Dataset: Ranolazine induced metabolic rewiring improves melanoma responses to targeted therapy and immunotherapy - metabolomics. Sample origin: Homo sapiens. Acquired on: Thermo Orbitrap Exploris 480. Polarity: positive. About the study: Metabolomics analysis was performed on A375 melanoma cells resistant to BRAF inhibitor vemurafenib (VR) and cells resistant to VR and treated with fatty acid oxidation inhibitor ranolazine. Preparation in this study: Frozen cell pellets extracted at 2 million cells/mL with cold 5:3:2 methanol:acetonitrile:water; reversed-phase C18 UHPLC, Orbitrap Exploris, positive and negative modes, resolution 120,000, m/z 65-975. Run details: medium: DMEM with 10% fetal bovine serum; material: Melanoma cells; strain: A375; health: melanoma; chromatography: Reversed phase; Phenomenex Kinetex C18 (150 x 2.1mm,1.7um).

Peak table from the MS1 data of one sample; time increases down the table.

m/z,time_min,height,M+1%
474.739,0.71,1.3e5,-
542.699,0.71,1.2e5,-
392.754,0.71,1.2e5,-
654.623,0.71,1.2e5,-
566.582,0.71,1.2e5,-
404.800,0.71,1.1e5,-
600.706,0.71,1.1e5,-
636.587,0.71,1.1e5,-
658.665,0.71,1.1e5,-
185.115,0.71,1.1e5,-
252.946,0.71,1.0e5,-
904.446,0.71,9.1e4,-
846.440,0.71,7.2e4,-
720.618,0.71,6.4e4,-
244.896,0.72,1.5e5,-
716.576,0.72,1.3e5,-
718.620,0.72,1.2e5,-
842.446,0.72,1.0e5,-
391.924,0.72,1.0e5,-
694.593,0.72,9.9e4,-
498.718,0.72,9.8e4,-
580.673,0.72,8.1e4,-
640.677,0.72,7.2e4,-
273.962,0.72,6.9e4,-
191.040,0.72,6.6e4,-
500.780,0.72,1.4e5,-
164.926,0.72,1.2e5,-
241.216,0.72,9.5e4,-
454.754,0.72,7.8e4,-
476.688,0.72,6.8e4,-
452.757,0.72,6.2e4,-
520.765,0.73,2.5e5,-
144.138,0.73,2.5e5,-
582.765,0.73,1.6e5,-
638.679,0.73,1.4e5,-
636.682,0.73,1.3e5,-
420.822,0.73,9.8e4,-
478.780,0.73,8.7e4,-
264.911,0.73,8.5e4,-
642.721,0.73,8.2e4,-
